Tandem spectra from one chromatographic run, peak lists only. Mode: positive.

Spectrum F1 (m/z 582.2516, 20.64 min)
large (> 50 %) | 433.154	377.092
small (≤ 15 %) | 321.029	244.998

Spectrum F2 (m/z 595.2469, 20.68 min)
large (> 50 %) | 431.243	576.900	577.562	586.400
medium (15–50 %) | 550.523	549.541	496.329	559.277	535.344	537.120	483.299	531.556	578.395	389.198	510.768	484.763	184.211	525.383

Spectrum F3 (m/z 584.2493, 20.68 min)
large (> 50 %) | 433.154	377.092
small (≤ 15 %) | 321.029	435.161	244.998	434.158	379.097	378.094

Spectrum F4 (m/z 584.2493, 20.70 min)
large (> 50 %) | 433.155
medium (15–50 %) | 539.160
small (≤ 15 %) | 435.152	434.135

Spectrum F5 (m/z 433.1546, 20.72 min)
large (> 50 %) | 377.078
medium (15–50 %) | 320.927
small (≤ 15 %) | 322.923	244.941	415.339	378.088

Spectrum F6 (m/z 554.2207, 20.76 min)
large (> 50 %) | 537.344	509.436	536.297
medium (15–50 %) | 491.302	473.438
small (≤ 15 %) | 494.249	433.213	449.359	496.426	283.248	508.540	413.400	455.423	268.055	327.343

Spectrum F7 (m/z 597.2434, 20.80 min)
large (> 50 %) | 579.402	552.450	539.489	534.397	578.594
medium (15–50 %) | 521.401	580.197	565.472	541.284	533.406	195.017	551.357	412.429	456.505	561.560	455.840	589.140	515.438

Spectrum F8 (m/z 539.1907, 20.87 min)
large (> 50 %) | 377.078	433.133
medium (15–50 %) | 483.127	522.009
small (≤ 15 %) | 506.153	378.052	379.092	435.230

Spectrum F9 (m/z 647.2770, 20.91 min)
large (> 50 %) | 629.489	630.526	587.420
medium (15–50 %) | 628.544	584.357	611.363	589.574	602.459	525.417	573.398	526.299	544.928	474.512	565.990	588.735
small (≤ 15 %) | 434.460	545.532	529.676

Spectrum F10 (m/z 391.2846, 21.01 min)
large (> 50 %) | 279.064	148.905
medium (15–50 %) | 113.057	260.966	166.979
small (≤ 15 %) | 373.183

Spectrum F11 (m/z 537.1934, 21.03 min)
large (> 50 %) | 521.205	378.110
medium (15–50 %) | 434.202	505.136	377.099	482.170
small (≤ 15 %) | 433.195	520.549	283.096	281.128	493.444	481.192	519.757	282.135

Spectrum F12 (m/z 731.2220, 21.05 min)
large (> 50 %) | 194.980
medium (15–50 %) | 713.715	712.905	184.035
small (≤ 15 %) | 685.745	688.672	633.592	671.680	419.121	667.584	601.218	368.406	695.383	411.244	546.552	670.098	253.206	668.803

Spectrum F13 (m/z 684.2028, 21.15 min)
large (> 50 %) | 359.029	341.018
medium (15–50 %) | 149.045	221.084	225.043	285.010	355.070	299.062	239.095	281.051
small (≤ 15 %) | 400.986	569.403	167.055	418.996	324.986	223.065	429.091	266.998

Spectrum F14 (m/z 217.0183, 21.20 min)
large (> 50 %) | 199.087	176.016	157.036
medium (15–50 %) | 155.156	173.133	159.119
small (≤ 15 %) | 189.092	157.988	114.111	134.932	115.104

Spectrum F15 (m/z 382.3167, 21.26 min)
large (> 50 %) | 103.062	175.072
medium (15–50 %) | 364.255	337.214
small (≤ 15 %) | 365.340	336.297	322.335

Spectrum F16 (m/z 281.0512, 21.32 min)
large (> 50 %) | 263.240
medium (15–50 %) | 264.193	221.121	245.222
small (≤ 15 %) | 235.262	183.125	193.033	149.094	239.147	143.097	253.199	155.075	105.056

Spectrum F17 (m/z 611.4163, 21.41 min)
large (> 50 %) | 356.071	355.070
medium (15–50 %) | 221.084
small (≤ 15 %) | 285.010	149.045	281.051	299.063	286.010	300.063	239.095	416.037	222.085	401.985	282.052	240.096	400.986	415.037

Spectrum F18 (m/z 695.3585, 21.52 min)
large (> 50 %) | 677.552
medium (15–50 %) | 639.280	610.676	686.139	571.466	637.314	676.644	649.645	621.318	597.625	632.514	309.238	657.464	565.244	633.514	552.505	579.613	349.144

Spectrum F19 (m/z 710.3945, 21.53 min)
large (> 50 %) | 692.405	693.576	525.628
medium (15–50 %) | 665.523	664.678	637.388	647.492	629.442	650.499	674.511	492.164	654.465	669.362	622.368	652.636	698.894
small (≤ 15 %) | 675.362	612.520

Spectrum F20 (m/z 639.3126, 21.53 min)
large (> 50 %) | 583.249
medium (15–50 %) | 527.186	582.246
small (≤ 15 %) | 526.184	639.311	394.091	395.092

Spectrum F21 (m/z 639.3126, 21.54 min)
large (> 50 %) | 582.349	583.225
small (≤ 15 %) | 581.440	583.899

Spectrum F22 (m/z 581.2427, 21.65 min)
large (> 50 %) | 581.244	525.181
medium (15–50 %) | 393.088
small (≤ 15 %) | 526.185	469.119	337.025

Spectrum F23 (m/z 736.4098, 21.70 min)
large (> 50 %) | 719.025
small (≤ 15 %) | 637.391	184.066	551.609	185.016

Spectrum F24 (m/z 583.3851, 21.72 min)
large (> 50 %) | 219.174	527.186
small (≤ 15 %) | 395.092	394.090	526.183	471.123	338.028	339.029	337.024	470.120	393.086

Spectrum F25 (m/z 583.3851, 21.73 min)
large (> 50 %) | 219.115	527.204
medium (15–50 %) | 526.221

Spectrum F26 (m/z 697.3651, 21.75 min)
large (> 50 %) | 637.354
medium (15–50 %) | 599.468	679.468
small (≤ 15 %) | 512.404	653.574	634.570	612.468	573.570	638.367	661.446	194.958	659.245	652.271	636.281	543.277	639.414

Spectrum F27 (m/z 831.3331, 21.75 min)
large (> 50 %) | 195.036
medium (15–50 %) | 184.073	116.968
small (≤ 15 %) | 525.156	283.265	470.101	815.798	267.997	261.260	365.672	382.431	813.776	509.112	241.758	96.102	206.129

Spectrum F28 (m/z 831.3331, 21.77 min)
large (> 50 %) | 194.906
small (≤ 15 %) | 646.552	785.884	813.694	812.693	645.606	283.314	743.392	772.463	659.359

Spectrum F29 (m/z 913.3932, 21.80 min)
large (> 50 %) | 895.631	853.634	896.570
medium (15–50 %) | 728.659	852.183	871.557	788.818	825.700	626.570	395.283	861.649	521.608	649.524	641.393	568.893	868.860	577.498	337.318

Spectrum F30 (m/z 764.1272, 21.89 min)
large (> 50 %) | 184.073
medium (15–50 %) | 185.076
small (≤ 15 %) | 525.164	526.168	691.758	138.972	745.876	186.816	192.158	623.624	401.371	249.231

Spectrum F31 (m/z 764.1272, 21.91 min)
large (> 50 %) | 579.601	578.504	746.588	184.091	623.462
medium (15–50 %) | 745.700	704.667	719.427	569.837	517.023	703.689	659.451	565.216	185.048	720.404	658.466	575.321	702.882

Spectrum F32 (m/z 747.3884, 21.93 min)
large (> 50 %) | 729.604	604.678
medium (15–50 %) | 730.517	649.666	463.327	660.409	687.722	606.492	711.472	694.769	666.614	673.462	562.574	659.412	703.496	662.439	617.287	184.238

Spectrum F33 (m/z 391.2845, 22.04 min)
large (> 50 %) | 279.140	148.972
medium (15–50 %) | 113.095	261.074	251.007	166.965
small (≤ 15 %) | 71.077	373.297

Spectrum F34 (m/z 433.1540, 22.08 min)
large (> 50 %) | 335.152	377.088	320.980
medium (15–50 %) | 322.919	279.093	415.355
small (≤ 15 %) | 271.257	215.094	289.245	373.113	275.214	210.937	388.456	223.177	318.925	322.100	208.954	416.301

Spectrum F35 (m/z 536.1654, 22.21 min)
large (> 50 %) | 299.062	281.052	149.045
medium (15–50 %) | 344.977
small (≤ 15 %) | 167.056	359.029	415.037	221.084	341.018	326.966	225.043	223.064	184.074	239.095	147.066

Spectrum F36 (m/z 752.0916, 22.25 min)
large (> 50 %) | 734.963
medium (15–50 %) | 608.665
small (≤ 15 %) | 653.504	733.707	170.985	392.290	735.951

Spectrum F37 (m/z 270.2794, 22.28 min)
large (> 50 %) | 158.112
medium (15–50 %) | 252.295	253.230
small (≤ 15 %) | 234.128

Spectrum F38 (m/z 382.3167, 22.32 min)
large (> 50 %) | 103.037	175.102
medium (15–50 %) | 337.233	364.326
small (≤ 15 %) | 319.207	346.210	322.171	365.281

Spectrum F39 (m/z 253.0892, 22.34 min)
large (> 50 %) | 235.144	210.968
medium (15–50 %) | 195.008	217.243	193.084
small (≤ 15 %) | 168.932	175.029	207.176	137.129	121.097	236.102	197.136	189.135

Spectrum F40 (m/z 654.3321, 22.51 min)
large (> 50 %) | 637.355
medium (15–50 %) | 636.554
small (≤ 15 %) | 598.374	609.503	469.387	591.448

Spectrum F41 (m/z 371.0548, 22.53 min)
large (> 50 %) | 329.022	355.086
medium (15–50 %) | 259.121	194.996	353.223	129.024	241.089
small (≤ 15 %) | 295.022	311.098	147.005	352.392	325.355	354.200	326.269	268.314	268.978	330.099

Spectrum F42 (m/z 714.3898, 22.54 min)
large (> 50 %) | 669.332	613.269	369.183
medium (15–50 %) | 557.207
small (≤ 15 %) | 283.264	313.120	181.026

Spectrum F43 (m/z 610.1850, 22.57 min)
large (> 50 %) | 355.070
medium (15–50 %) | 285.010	221.084	299.062	149.045	184.073
small (≤ 15 %) | 239.095	281.051	400.985	415.037	418.995	344.976	266.999

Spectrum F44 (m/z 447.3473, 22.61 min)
large (> 50 %) | 289.057	431.087	141.072
medium (15–50 %) | 307.110	429.391	85.049
small (≤ 15 %) | 99.073	430.260	402.301	384.231	387.165	419.225	411.432

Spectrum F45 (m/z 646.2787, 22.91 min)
large (> 50 %) | 628.332	506.399	225.925	602.456
medium (15–50 %) | 305.931	629.387	505.439
small (≤ 15 %) | 507.322	544.299	345.987	344.010	583.405	586.425	528.230	588.397	525.354	610.502	637.155

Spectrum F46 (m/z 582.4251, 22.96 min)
large (> 50 %) | 526.316	524.391
medium (15–50 %) | 519.429	564.309	537.432	525.258
small (≤ 15 %) | 565.411	527.227	441.376	371.150	439.334	552.368	536.575	547.460	522.990	355.175

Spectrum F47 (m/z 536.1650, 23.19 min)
large (> 50 %) | 299.062	281.052	149.045
medium (15–50 %) | 415.037	344.977	359.029	167.055
small (≤ 15 %) | 221.085	341.018	223.064	184.073	239.095	326.966	104.107	147.066

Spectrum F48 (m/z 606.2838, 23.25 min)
large (> 50 %) | 588.334
medium (15–50 %) | 321.893	546.288	265.209
small (≤ 15 %) | 548.425	589.258	516.289	267.264	532.107	587.514	561.448	364.287	543.519	465.416	294.122	247.217

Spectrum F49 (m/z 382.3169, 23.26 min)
large (> 50 %) | 103.076
medium (15–50 %) | 382.313
small (≤ 15 %) | 119.069	141.145

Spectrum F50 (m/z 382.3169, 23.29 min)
large (> 50 %) | 103.019	175.024
medium (15–50 %) | 364.367	337.333
small (≤ 15 %) | 382.322	322.252	365.258	347.265	346.290	336.248

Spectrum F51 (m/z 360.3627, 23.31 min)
large (> 50 %) | 360.368
medium (15–50 %) | 315.159
small (≤ 15 %) | 342.311	297.148	343.178	119.091	279.275	269.165	316.029	281.181	300.256	302.115	240.252	123.111	91.053	97.092	248.019	243.170

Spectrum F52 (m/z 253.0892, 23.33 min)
large (> 50 %) | 235.102	211.046
medium (15–50 %) | 195.007	59.089	193.102	207.155	217.160
small (≤ 15 %) | 168.969	151.101	179.086	197.134	225.202	147.133	123.048

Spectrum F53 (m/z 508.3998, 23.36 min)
large (> 50 %) | 445.287
medium (15–50 %) | 463.320	307.137
small (≤ 15 %) | 367.319	490.378

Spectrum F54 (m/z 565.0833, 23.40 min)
large (> 50 %) | 371.032
medium (15–50 %) | 547.387	509.150
small (≤ 15 %) | 505.438	520.431	548.394	477.077	546.633	506.436	507.286	504.833	283.212	335.232

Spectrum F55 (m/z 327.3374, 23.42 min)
large (> 50 %) | 98.984
medium (15–50 %) | 174.992

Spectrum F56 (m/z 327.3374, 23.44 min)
large (> 50 %) | 250.943
medium (15–50 %) | 309.176
small (≤ 15 %) | 310.222	175.038	267.134	285.226	282.140	251.976

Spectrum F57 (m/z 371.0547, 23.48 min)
large (> 50 %) | 328.972
medium (15–50 %) | 259.142	355.083	353.185	195.037
small (≤ 15 %) | 311.158	241.255	295.071	128.991	146.988	325.313	352.377	329.712	326.251	269.003	354.239	88.094

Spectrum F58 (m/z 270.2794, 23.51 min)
large (> 50 %) | 252.242	253.170
medium (15–50 %) | 158.146	234.222	235.229
small (≤ 15 %) | 261.205	214.266	228.154	242.209	170.085	152.188	211.202	207.046	210.180	140.143	151.171	224.183

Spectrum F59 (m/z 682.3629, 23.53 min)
large (> 50 %) | 581.242
medium (15–50 %) | 637.305	525.181
small (≤ 15 %) | 184.073	487.278	497.390

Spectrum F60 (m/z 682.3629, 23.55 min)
large (> 50 %) | 637.370
medium (15–50 %) | 664.467
small (≤ 15 %) | 606.478	619.525	497.380	546.448

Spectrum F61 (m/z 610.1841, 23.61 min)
large (> 50 %) | 355.070
medium (15–50 %) | 285.010	221.084	299.062	149.045
small (≤ 15 %) | 281.051	239.095	400.985	415.037	418.996	344.977	283.264	184.073	167.056

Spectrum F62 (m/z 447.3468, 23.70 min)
large (> 50 %) | 431.094	289.057	141.087
medium (15–50 %) | 307.136	429.312	99.043
small (≤ 15 %) | 402.338	430.356	384.273	148.975	311.167	432.172	387.319	343.101

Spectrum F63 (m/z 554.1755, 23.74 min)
large (> 50 %) | 509.413	537.450	491.331	536.473
medium (15–50 %) | 371.170	508.307	535.446	473.477
small (≤ 15 %) | 519.275	449.301	494.507	472.543	327.274	452.004	496.399	493.401	447.334	453.163

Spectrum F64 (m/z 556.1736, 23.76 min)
large (> 50 %) | 538.427	539.420	493.417	511.292
medium (15–50 %) | 510.399	475.393	498.324	373.126	492.581	537.550	381.163
small (≤ 15 %) | 496.280	521.125	283.141	371.233	223.182	201.191	471.028

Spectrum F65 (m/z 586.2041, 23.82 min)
large (> 50 %) | 375.064	373.048	374.065
medium (15–50 %) | 523.169	372.102
small (≤ 15 %) | 371.102	357.074	225.093

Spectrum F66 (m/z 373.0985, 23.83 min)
large (> 50 %) | 287.007	357.068
medium (15–50 %) | 285.010	286.010
small (≤ 15 %) | 268.996	283.263	301.059	267.000	341.038

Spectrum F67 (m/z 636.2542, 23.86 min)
large (> 50 %) | 371.037	591.401
medium (15–50 %) | 618.462	617.710
small (≤ 15 %) | 575.602	309.266	541.219	619.615	519.292	580.350	184.076	576.435	355.176	451.199	524.472	578.445	537.205	600.428

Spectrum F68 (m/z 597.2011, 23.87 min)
large (> 50 %) | 552.248	537.274	541.212	579.560	367.418	578.903	339.330	551.331
medium (15–50 %) | 534.539	581.040	533.334	588.337	505.339	565.458	582.231	227.875	562.936	539.530

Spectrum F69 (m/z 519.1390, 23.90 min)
large (> 50 %) | 299.062	281.051	149.045
medium (15–50 %) | 344.976	415.038	167.055
small (≤ 15 %) | 221.084	359.028	326.966	341.019	225.043	223.064	459.250	239.095

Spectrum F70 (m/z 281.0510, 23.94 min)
large (> 50 %) | 263.235
small (≤ 15 %) | 264.312	245.206	262.304	165.147	235.271	211.219	193.149	207.180

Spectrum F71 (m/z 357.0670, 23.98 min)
large (> 50 %) | 357.068	287.007
medium (15–50 %) | 285.010	286.010
small (≤ 15 %) | 268.996	270.976	341.036

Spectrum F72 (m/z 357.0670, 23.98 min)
large (> 50 %) | 268.956
medium (15–50 %) | 339.238	265.212	267.020	283.188	267.963
small (≤ 15 %) | 341.062	247.209	245.187	287.017	269.721

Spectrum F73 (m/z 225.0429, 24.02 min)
large (> 50 %) | 208.933
medium (15–50 %) | 207.116
small (≤ 15 %) | 183.110	179.173	189.168

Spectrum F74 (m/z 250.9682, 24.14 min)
large (> 50 %) | 233.148
medium (15–50 %) | 175.012	123.163	191.138
small (≤ 15 %) | 205.129	209.155	135.099	193.160	149.164	195.143	234.185	207.146	145.180	166.099	113.093	210.000	153.192

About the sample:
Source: Mus musculus
Mass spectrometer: LTQ Orbitrap Velos Pro
Material: lung
Treatment: mock inoculation (PBS)
Time: 7 days
Method: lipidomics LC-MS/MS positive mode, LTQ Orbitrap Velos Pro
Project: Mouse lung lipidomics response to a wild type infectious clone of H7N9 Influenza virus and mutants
